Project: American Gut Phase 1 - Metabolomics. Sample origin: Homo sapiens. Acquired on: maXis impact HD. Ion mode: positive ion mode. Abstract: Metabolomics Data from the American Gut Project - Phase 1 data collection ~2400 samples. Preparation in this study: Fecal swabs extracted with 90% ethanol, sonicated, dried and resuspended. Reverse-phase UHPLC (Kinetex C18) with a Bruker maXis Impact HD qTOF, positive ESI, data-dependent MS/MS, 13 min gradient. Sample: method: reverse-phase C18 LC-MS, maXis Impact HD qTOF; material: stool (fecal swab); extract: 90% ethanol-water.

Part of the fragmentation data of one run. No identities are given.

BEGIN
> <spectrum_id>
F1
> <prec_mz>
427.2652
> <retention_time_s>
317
184.0880(4)
216.9204(4)
221.1579(4)
254.2514(9)
254.7152(4)
255.2510(13)
285.2433(100)
286.2479(36)
365.2341(5)
408.2541(17)
425.2768(6)
END

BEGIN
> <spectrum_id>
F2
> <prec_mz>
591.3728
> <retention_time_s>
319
124.0781(8)
132.0748(7)
157.1241(7)
177.1121(11)
247.8180(7)
267.1679(7)
275.1878(9)
285.1251(9)
306.1898(9)
326.8661(8)
545.3449(8)
545.3748(8)
589.3528(16)
591.3753(100)
END

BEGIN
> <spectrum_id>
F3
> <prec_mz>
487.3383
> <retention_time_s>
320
117.0700(9)
173.1341(8)
187.1481(7)
188.1532(10)
191.1753(7)
205.1578(9)
233.1517(12)
233.1871(6)
413.2464(10)
419.1799(6)
421.1348(8)
444.1483(18)
469.3282(8)
487.3371(100)
END

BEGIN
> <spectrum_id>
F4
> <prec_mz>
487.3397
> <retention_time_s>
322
107.0854(11)
147.1145(10)
159.1159(10)
174.1401(12)
175.1560(15)
191.1774(11)
219.1356(9)
245.1555(12)
325.2104(10)
419.1838(12)
444.1467(20)
469.3281(10)
485.3091(15)
487.3398(100)
END

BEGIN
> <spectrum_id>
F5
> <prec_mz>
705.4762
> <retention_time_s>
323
339.2630(8)
357.2791(100)
358.2832(25)
375.2908(10)
END

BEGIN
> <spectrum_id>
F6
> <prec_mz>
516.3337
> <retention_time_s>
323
83.0498(8)
129.0778(10)
198.1397(8)
216.1823(8)
395.2191(8)
415.2757(8)
431.2500(11)
439.2822(11)
441.2892(7)
479.3250(8)
479.6555(7)
498.3309(13)
514.3543(12)
516.3328(100)
END

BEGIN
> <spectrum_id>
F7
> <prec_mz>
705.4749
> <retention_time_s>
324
175.1480(6)
215.1772(6)
221.1513(6)
261.1873(4)
337.2546(8)
339.2655(5)
355.2658(16)
356.2688(5)
357.2791(100)
358.2823(21)
373.2744(14)
374.2756(5)
375.2897(10)
376.2950(4)
END

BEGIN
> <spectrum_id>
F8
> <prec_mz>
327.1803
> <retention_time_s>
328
98.9867(6)
106.0443(8)
118.0814(8)
132.0904(7)
159.0132(6)
171.0107(7)
185.0317(7)
215.0745(6)
231.0687(8)
237.1768(6)
260.1089(6)
309.1844(6)
325.2623(6)
327.1817(100)
END

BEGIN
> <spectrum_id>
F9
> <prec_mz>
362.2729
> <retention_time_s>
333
152.0755(11)
199.1698(9)
218.0471(8)
223.1706(8)
228.2252(9)
280.2641(16)
298.2765(100)
299.2813(11)
318.1898(9)
324.6932(10)
325.2187(11)
326.2346(8)
344.2581(16)
362.2743(48)
END

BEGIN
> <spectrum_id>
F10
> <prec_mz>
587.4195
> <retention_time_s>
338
133.0864(6)
199.1697(100)
200.1740(13)
569.3892(16)
570.3903(5)
587.4199(14)
END

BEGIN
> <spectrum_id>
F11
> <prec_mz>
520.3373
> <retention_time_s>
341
101.1019(12)
104.1080(23)
119.0890(20)
157.1235(23)
184.0739(74)
199.1393(12)
263.2045(17)
473.1343(12)
503.3139(15)
517.2211(13)
517.3101(40)
518.3020(38)
518.3507(16)
520.3404(100)
END

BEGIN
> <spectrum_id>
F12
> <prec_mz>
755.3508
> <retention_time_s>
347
133.0814(10)
135.1188(11)
254.2014(9)
313.2182(12)
560.5967(9)
576.3017(9)
633.3340(9)
693.3447(15)
694.3475(18)
695.3188(19)
696.3160(11)
753.3668(100)
753.4816(14)
755.3489(89)
END

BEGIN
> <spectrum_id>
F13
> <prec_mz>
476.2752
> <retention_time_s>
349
195.0018(13)
211.0262(7)
313.2783(29)
353.2728(8)
405.2181(8)
415.2217(8)
416.2174(10)
433.2344(76)
434.2328(26)
437.3058(8)
449.1711(14)
454.1764(11)
473.2822(17)
476.2721(100)
END

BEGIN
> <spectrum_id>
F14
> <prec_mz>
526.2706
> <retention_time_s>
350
89.0609(14)
119.0845(10)
121.1023(9)
135.1184(11)
161.1304(10)
203.1809(27)
285.1817(13)
345.1993(17)
405.2253(50)
465.2472(75)
466.2510(10)
523.2879(27)
524.2964(25)
526.2727(100)
END

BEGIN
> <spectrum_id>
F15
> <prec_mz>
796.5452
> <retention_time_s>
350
102.0664(3)
171.1377(10)
177.1107(4)
215.0474(3)
454.2935(9)
457.3002(4)
557.3181(3)
677.8470(4)
682.1357(3)
779.5714(4)
792.4617(4)
793.4835(6)
793.7990(3)
796.5474(100)
END

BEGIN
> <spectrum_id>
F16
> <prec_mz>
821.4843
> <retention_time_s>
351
85.0654(7)
107.0867(7)
210.1179(7)
215.1259(8)
265.1664(11)
313.2918(7)
357.2487(8)
440.7400(6)
476.2735(14)
727.2275(7)
759.3851(10)
817.5225(8)
819.5099(10)
821.4850(100)
END

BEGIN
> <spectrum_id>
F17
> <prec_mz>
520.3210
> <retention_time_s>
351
85.1003(37)
133.0875(27)
147.1158(31)
203.1797(100)
204.1843(33)
263.1982(47)
323.2238(29)
383.2446(88)
403.2419(27)
405.2272(29)
431.1485(28)
441.2907(24)
443.2698(72)
520.3219(76)
END

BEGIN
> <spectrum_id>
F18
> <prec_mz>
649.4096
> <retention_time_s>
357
89.0578(9)
133.0898(5)
166.0891(5)
185.0226(7)
196.1075(5)
515.2850(5)
593.3076(5)
611.3160(5)
615.3912(6)
646.4169(9)
647.0131(5)
647.4167(11)
647.4456(11)
649.4128(100)
END

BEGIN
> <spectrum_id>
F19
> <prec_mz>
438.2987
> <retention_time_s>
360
79.0586(14)
133.0827(11)
151.1245(12)
157.1042(11)
198.0557(15)
207.0533(12)
266.2845(45)
267.2901(12)
284.2905(23)
317.2011(11)
379.2165(27)
395.2589(13)
436.2632(11)
438.2947(100)
END

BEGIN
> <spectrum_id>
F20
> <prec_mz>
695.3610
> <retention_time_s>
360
119.0848(19)
135.1180(11)
185.1341(18)
455.2796(18)
457.2631(11)
577.2916(12)
635.3406(25)
636.3311(18)
637.3260(12)
637.3580(11)
692.4546(14)
693.3448(22)
693.4286(16)
695.3585(100)
END

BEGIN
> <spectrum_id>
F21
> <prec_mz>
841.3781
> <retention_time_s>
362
131.0825(8)
175.1006(8)
279.2112(14)
339.2316(8)
340.2360(11)
502.2853(9)
539.2924(8)
721.3345(15)
781.3651(34)
782.3667(8)
782.4065(8)
837.5007(8)
839.4084(59)
841.3846(100)
END

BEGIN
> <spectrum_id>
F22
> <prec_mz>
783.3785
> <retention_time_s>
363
171.1336(12)
341.2504(17)
541.3054(12)
661.3553(13)
663.3401(15)
721.3793(20)
722.3768(12)
723.3640(33)
724.3638(18)
779.3948(15)
780.3790(14)
780.4921(14)
781.3951(100)
783.3859(97)
END

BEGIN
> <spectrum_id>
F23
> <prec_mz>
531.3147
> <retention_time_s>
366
89.0588(18)
133.0845(21)
146.0995(7)
147.0825(5)
155.0972(7)
166.0916(6)
177.1126(10)
199.1198(9)
247.2061(9)
291.2323(6)
515.3519(6)
529.2896(7)
529.5673(6)
531.3110(100)
END

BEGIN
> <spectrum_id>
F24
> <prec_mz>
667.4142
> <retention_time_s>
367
85.1000(24)
89.0588(69)
131.0676(17)
133.0862(100)
144.0749(28)
165.0901(21)
177.1122(54)
247.2083(40)
291.2381(17)
355.2359(23)
661.7302(16)
665.4201(25)
665.7585(44)
667.4103(81)
END

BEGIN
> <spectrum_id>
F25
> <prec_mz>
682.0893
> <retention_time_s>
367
89.0581(77)
117.0906(22)
124.0807(18)
133.0857(61)
144.0791(23)
146.0939(20)
177.1110(37)
221.1400(37)
247.2030(18)
291.2292(18)
451.2304(18)
680.0963(49)
680.4405(31)
682.0859(100)
END

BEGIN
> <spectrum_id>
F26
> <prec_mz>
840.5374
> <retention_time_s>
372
89.0590(1)
227.2002(3)
228.2035(2)
639.3560(2)
836.5761(2)
837.5043(8)
838.0040(7)
838.5089(3)
839.0099(2)
840.5386(100)
END

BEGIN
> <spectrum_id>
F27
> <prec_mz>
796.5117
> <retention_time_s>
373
89.0583(1)
133.0861(2)
227.2027(2)
228.2042(2)
595.3311(2)
792.5619(3)
793.4763(4)
793.9757(4)
794.4781(2)
796.5115(100)
END

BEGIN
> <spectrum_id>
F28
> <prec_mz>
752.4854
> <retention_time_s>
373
133.0851(1)
227.2003(2)
228.2041(1)
551.3051(3)
749.4500(5)
749.9531(5)
750.4579(2)
752.4857(100)
END

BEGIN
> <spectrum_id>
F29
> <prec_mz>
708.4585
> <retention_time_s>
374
133.0863(2)
177.1123(2)
507.2778(3)
705.4224(4)
705.9253(3)
706.4263(2)
708.4592(100)
END

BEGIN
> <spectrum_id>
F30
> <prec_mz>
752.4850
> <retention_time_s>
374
133.0868(2)
227.2013(2)
228.2032(1)
551.3037(3)
749.4487(2)
749.9559(2)
750.4600(1)
752.4862(100)
END

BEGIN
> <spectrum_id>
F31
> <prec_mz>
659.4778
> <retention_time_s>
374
89.0595(6)
133.0857(8)
177.1126(4)
227.2013(100)
228.2044(16)
641.4485(12)
642.4529(5)
659.4760(19)
END

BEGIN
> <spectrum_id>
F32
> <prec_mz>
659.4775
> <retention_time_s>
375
89.0595(6)
133.0858(6)
227.2014(100)
228.2050(17)
641.4484(12)
659.4772(21)
END

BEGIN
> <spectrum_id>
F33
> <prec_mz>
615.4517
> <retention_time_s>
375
89.0595(5)
133.0858(6)
227.2015(100)
228.2048(14)
597.4213(14)
598.4246(5)
615.4508(15)
END

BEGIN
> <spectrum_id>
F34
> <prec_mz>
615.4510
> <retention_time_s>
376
89.0595(5)
133.0857(6)
227.2014(100)
228.2046(16)
597.4216(19)
598.4252(7)
615.4514(21)
END

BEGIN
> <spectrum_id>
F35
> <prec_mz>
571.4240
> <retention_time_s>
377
89.0592(4)
133.0865(4)
227.2013(100)
228.2048(16)
553.3951(16)
554.3987(5)
571.4247(10)
END

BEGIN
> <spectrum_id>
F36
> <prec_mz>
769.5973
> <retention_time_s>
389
171.1388(7)
469.3320(100)
470.3372(30)
471.3412(6)
767.4262(5)
END

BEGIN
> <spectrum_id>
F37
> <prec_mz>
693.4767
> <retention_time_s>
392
89.0602(3)
133.0841(4)
190.1198(3)
221.1419(4)
247.2043(7)
291.2318(3)
347.2362(4)
449.2425(3)
578.3356(3)
637.3554(5)
690.5341(5)
691.3765(4)
691.4846(3)
693.4746(100)
END

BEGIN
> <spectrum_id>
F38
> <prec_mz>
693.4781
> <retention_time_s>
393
89.0566(4)
175.1002(4)
177.1031(4)
321.2427(6)
325.2768(8)
395.2572(10)
559.3298(5)
591.3384(5)
603.3416(4)
634.3591(4)
690.4571(12)
691.3980(7)
691.4752(5)
693.4747(100)
END

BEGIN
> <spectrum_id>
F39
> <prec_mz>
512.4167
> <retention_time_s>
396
89.0594(36)
103.0400(10)
133.0854(40)
177.1152(26)
209.1625(11)
228.2011(14)
257.2469(11)
301.2817(12)
327.2061(12)
495.3938(100)
496.3993(23)
510.3133(10)
510.4317(10)
512.4122(52)
END

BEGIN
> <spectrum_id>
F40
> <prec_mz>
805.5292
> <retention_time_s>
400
87.0439(4)
129.0702(3)
133.0845(3)
147.1214(5)
177.1120(4)
187.1521(4)
227.1984(3)
309.2552(4)
730.4071(3)
749.4120(6)
751.3946(5)
801.5667(4)
802.5820(3)
805.5264(100)
END

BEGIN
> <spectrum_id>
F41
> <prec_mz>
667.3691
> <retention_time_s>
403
199.1338(4)
215.1304(5)
308.2547(6)
325.2750(9)
425.2941(5)
427.2810(4)
547.3156(4)
605.3667(8)
607.3489(19)
608.3517(8)
664.3774(4)
664.4454(4)
665.3868(22)
667.3651(100)
END

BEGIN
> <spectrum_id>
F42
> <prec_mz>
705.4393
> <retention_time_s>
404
87.0428(3)
89.0593(9)
133.0849(8)
144.0721(4)
155.1006(4)
177.1111(4)
221.1363(3)
227.1982(4)
287.1462(4)
585.3547(4)
702.0888(5)
702.4979(7)
703.7504(4)
705.4395(100)
END

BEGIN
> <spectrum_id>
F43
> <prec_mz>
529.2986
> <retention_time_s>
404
133.0849(11)
177.1095(5)
188.1036(4)
227.2039(4)
255.2320(55)
256.2351(8)
457.2786(11)
509.4038(4)
522.3032(4)
522.3496(6)
526.4302(6)
527.3625(4)
527.4406(4)
529.2979(100)
END

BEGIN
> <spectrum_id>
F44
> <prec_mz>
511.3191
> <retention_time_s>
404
89.0594(7)
133.0875(14)
134.0920(3)
186.1250(4)
199.1287(4)
207.0529(3)
211.2074(3)
227.2004(58)
228.1996(6)
255.2328(70)
256.2348(18)
327.2025(3)
508.2960(6)
511.3191(100)
END

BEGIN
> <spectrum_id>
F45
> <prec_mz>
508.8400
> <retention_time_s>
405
89.0600(11)
133.0847(12)
177.1139(13)
199.1324(4)
210.1216(5)
227.2019(94)
228.2070(14)
255.2325(100)
256.2357(17)
387.2470(5)
506.3206(5)
507.2946(9)
END

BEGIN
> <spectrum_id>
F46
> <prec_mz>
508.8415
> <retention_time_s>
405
89.0596(11)
133.0848(7)
227.2007(100)
228.2046(17)
255.2328(71)
256.2345(13)
500.3225(4)
507.2989(6)
508.8405(6)
END

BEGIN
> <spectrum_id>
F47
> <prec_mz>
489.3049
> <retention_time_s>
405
89.0581(17)
95.0854(8)
109.1034(5)
133.0855(9)
155.0979(5)
177.1156(8)
227.2009(25)
255.2327(88)
256.2346(28)
257.2391(4)
486.2767(9)
487.2802(6)
487.3624(40)
489.3045(100)
END

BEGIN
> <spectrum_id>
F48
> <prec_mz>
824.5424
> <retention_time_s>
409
255.2327(2)
256.2350(3)
595.3297(3)
820.5870(2)
824.5428(100)
END

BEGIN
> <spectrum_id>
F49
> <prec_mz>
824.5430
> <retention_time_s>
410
255.2317(2)
256.2354(2)
595.3279(2)
820.5874(2)
824.5417(100)
END

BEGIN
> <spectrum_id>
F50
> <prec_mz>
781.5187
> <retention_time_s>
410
779.5132(100)
781.5194(10)
END

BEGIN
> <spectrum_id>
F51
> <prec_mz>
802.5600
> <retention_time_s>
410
89.0588(6)
133.0857(8)
177.1120(6)
255.2323(100)
256.2354(18)
802.5646(10)
END

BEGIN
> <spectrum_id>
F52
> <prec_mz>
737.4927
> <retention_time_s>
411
735.4871(100)
737.4943(11)
END

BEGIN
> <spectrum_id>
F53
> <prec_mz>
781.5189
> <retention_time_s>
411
779.5128(100)
781.5201(11)
END

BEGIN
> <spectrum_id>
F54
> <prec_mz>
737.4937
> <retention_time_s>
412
735.4871(100)
737.4927(11)
END

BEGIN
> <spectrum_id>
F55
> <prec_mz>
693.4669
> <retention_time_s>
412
691.4610(100)
693.4669(10)
END

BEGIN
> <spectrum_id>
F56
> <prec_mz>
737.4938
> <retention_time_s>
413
735.4868(100)
737.4937(10)
END

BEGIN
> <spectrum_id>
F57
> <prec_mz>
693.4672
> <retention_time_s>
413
691.4603(100)
693.4669(10)
END

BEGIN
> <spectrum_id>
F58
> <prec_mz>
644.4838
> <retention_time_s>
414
89.0596(4)
133.0863(5)
255.2325(100)
256.2364(19)
625.4519(14)
626.4557(5)
642.4788(47)
644.4854(4)
END

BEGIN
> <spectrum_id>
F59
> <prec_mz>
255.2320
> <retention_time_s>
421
81.0713(12)
88.0748(8)
255.2280(100)
END

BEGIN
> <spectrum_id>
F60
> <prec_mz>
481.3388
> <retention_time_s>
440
89.0579(13)
133.0854(6)
177.1121(10)
283.2646(100)
284.2669(16)
END

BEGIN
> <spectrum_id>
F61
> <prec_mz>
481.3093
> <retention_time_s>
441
87.0434(6)
89.0587(19)
95.0845(4)
133.0858(25)
177.1124(22)
283.2637(100)
284.2687(21)
481.3067(94)
END

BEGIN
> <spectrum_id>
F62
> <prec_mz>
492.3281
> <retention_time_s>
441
89.0583(14)
133.0853(9)
166.0893(6)
210.1194(5)
255.2337(10)
283.2647(100)
284.2684(27)
END

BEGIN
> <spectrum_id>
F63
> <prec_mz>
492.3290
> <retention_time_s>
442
89.0606(12)
133.0868(21)
177.1105(5)
188.1086(4)
239.2398(5)
255.2299(12)
283.2635(100)
284.2681(22)
285.2633(4)
333.1944(4)
END

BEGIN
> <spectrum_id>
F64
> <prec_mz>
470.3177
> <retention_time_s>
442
89.0588(9)
133.0841(7)
165.1686(4)
166.0888(6)
188.1042(4)
239.2371(10)
283.2639(100)
284.2622(16)
285.2649(4)
END

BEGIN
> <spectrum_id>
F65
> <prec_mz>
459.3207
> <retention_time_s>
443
89.0608(12)
133.0848(14)
177.1138(11)
221.1360(5)
283.2633(100)
284.2682(12)
END

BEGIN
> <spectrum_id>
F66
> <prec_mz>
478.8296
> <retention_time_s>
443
85.0987(9)
89.0581(15)
133.0853(19)
177.1104(11)
236.0170(6)
239.2400(10)
255.2330(20)
256.2331(6)
283.2653(100)
284.2642(31)
366.3012(5)
443.3396(6)
452.7851(6)
470.8194(7)
END

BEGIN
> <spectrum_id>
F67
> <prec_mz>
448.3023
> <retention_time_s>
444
95.0891(13)
98.9865(18)
111.1196(13)
115.0809(9)
117.0925(10)
133.0849(14)
175.0960(10)
175.1322(9)
255.2328(33)
270.2050(8)
283.2651(100)
284.2704(33)
389.2723(8)
446.2152(9)
END

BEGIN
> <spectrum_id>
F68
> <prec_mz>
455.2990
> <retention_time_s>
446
85.0265(5)
145.1207(3)
171.1357(3)
179.9134(2)
181.1459(4)
199.1879(3)
261.1860(3)
314.2853(3)
397.7353(3)
433.6832(3)
437.3017(3)
453.3076(3)
453.4164(11)
455.2992(100)
END

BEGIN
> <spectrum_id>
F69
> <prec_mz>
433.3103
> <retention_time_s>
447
80.9727(5)
98.9824(48)
116.9944(4)
151.1088(4)
155.0205(5)
233.0757(4)
255.1955(5)
255.2332(100)
256.2348(18)
283.2720(7)
325.1954(6)
354.3926(5)
430.4557(4)
431.3205(5)
END

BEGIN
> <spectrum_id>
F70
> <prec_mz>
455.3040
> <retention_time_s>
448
89.0594(67)
98.9871(100)
172.1107(51)
173.0953(59)
177.1085(74)
201.9628(49)
216.0580(80)
231.1336(69)
270.2364(67)
283.2634(51)
333.2671(67)
333.3393(67)
334.2871(69)
395.7317(62)
END

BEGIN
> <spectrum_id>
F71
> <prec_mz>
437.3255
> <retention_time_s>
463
96.0869(1)
98.9839(22)
116.9912(2)
135.1188(2)
163.1429(1)
164.1810(1)
177.1149(1)
226.0427(1)
235.2368(1)
267.1780(1)
277.1609(1)
377.2619(1)
417.3445(1)
437.3231(100)
END

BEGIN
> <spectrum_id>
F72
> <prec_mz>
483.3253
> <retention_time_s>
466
87.0332(7)
173.1647(11)
199.2001(8)
209.2357(8)
219.1220(8)
239.1567(8)
245.2240(7)
259.2435(10)
283.2631(11)
337.2173(7)
385.0068(9)
481.3494(56)
481.4102(8)
483.3291(100)
END

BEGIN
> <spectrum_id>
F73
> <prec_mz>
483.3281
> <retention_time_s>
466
97.1001(8)
133.0674(7)
144.0726(6)
298.0995(6)
301.2975(6)
313.2853(6)
361.3012(6)
387.0193(10)
398.2169(7)
465.3841(9)
481.2894(11)
481.3546(78)
481.4513(8)
483.3305(100)
END

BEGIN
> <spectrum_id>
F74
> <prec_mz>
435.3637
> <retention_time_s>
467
89.0596(7)
98.9843(100)
116.9936(10)
198.0223(5)
213.0063(9)
214.9925(6)
231.0011(5)
255.2345(5)
267.1806(19)
268.1715(5)
268.1978(5)
353.9639(5)
433.2879(12)
433.3438(16)
END

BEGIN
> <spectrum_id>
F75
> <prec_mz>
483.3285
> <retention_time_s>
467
97.1013(4)
98.1026(6)
111.0801(5)
133.1022(4)
187.0579(4)
262.8457(4)
313.2527(4)
340.9890(6)
361.3042(6)
448.0934(5)
479.3768(7)
480.3336(10)
481.3520(100)
483.3297(27)
END

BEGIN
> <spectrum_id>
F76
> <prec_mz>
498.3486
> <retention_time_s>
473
89.0590(24)
90.0631(4)
109.1004(6)
133.0861(29)
155.0949(5)
177.1113(17)
221.1447(4)
267.2708(5)
311.2950(100)
312.2986(35)
495.3207(13)
495.8276(19)
498.3458(18)
END

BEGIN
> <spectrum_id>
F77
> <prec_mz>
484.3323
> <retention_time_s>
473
85.0330(5)
89.0622(10)
95.0844(7)
97.1011(5)
111.1136(7)
117.0903(6)
125.1358(5)
133.0878(14)
188.1069(8)
267.2688(9)
311.2943(100)
312.3008(23)
377.2129(6)
481.3378(5)
END

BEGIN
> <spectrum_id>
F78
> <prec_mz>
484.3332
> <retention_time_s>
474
83.0847(4)
89.0581(5)
133.0846(7)
267.2686(9)
311.2942(100)
312.3003(18)
END

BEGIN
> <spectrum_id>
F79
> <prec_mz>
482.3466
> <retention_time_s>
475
81.0318(4)
85.1018(6)
87.0423(6)
89.0613(12)
95.0822(4)
109.1003(5)
133.0841(8)
177.1162(8)
267.2653(11)
311.2935(100)
312.3024(18)
480.2919(6)
END

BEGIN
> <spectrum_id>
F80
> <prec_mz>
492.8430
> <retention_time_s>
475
89.0584(23)
133.0846(16)
177.1113(9)
267.2728(5)
311.2957(100)
312.2965(12)
313.3010(6)
END

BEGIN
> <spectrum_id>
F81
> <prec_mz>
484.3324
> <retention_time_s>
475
85.1005(5)
89.0595(8)
133.0864(5)
166.0912(7)
311.2950(100)
312.2975(34)
313.3026(6)
END

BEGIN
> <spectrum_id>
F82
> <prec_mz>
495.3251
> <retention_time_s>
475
89.0589(15)
133.0854(10)
177.1126(9)
221.1395(3)
311.2946(57)
312.3003(14)
495.3222(100)
END

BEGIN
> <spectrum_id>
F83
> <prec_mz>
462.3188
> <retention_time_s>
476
85.1021(8)
89.0575(15)
95.0817(8)
105.0714(6)
133.0865(14)
137.1352(8)
177.1098(6)
182.9983(6)
183.1248(6)
208.1729(8)
239.1464(23)
299.2401(6)
311.2962(100)
312.3025(17)
END

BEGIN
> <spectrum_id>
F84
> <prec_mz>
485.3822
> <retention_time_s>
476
89.0579(3)
95.0847(2)
133.0850(2)
144.0767(3)
188.1106(3)
210.1160(3)
267.2684(5)
311.2944(47)
312.2988(11)
485.3809(100)
END

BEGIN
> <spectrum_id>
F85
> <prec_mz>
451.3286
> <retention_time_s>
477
89.0590(23)
95.0844(6)
98.9832(15)
111.0730(7)
133.0862(26)
177.1132(24)
178.1159(10)
183.1724(17)
221.1339(7)
243.1599(7)
283.1725(8)
297.0090(7)
311.2951(100)
312.2954(23)
END

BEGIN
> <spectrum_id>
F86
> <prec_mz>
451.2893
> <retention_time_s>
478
89.0566(15)
109.0990(9)
111.0733(10)
111.1139(9)
117.0911(20)
133.0824(19)
155.1006(17)
177.1147(29)
183.1722(10)
221.1370(13)
311.2966(100)
312.2969(14)
431.2185(14)
451.2943(35)
END

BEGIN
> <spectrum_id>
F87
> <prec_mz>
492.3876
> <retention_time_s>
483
77.0043(8)
99.0784(7)
101.0951(9)
111.1144(7)
175.1328(14)
177.1127(7)
209.1039(11)
250.2790(10)
280.2069(7)
284.2688(13)
311.2942(100)
312.2708(8)
312.3034(36)
325.1870(10)
END

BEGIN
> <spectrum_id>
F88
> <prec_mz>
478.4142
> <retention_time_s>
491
311.2951(100)
312.2979(18)
END

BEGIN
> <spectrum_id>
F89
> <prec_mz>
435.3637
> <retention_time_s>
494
98.9841(100)
100.9889(5)
116.9934(16)
197.0083(6)
198.9913(6)
213.0087(7)
228.9968(6)
267.1743(18)
416.3893(4)
END

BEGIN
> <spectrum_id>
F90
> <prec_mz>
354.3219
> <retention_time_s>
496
95.0161(10)
99.0605(13)
135.0800(12)
149.1047(9)
283.2616(8)
313.3016(22)
314.2985(12)
315.3119(12)
331.3027(100)
332.3048(16)
337.2212(9)
349.3153(10)
352.3688(26)
354.3224(46)
END

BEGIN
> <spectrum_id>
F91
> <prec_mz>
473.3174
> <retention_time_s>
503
98.9831(10)
173.0339(16)
249.0692(47)
305.1292(66)
306.1273(15)
311.2974(11)
361.1931(100)
362.1966(20)
363.2073(7)
417.0846(8)
417.2607(66)
471.2864(8)
471.3306(29)
473.3138(100)
END
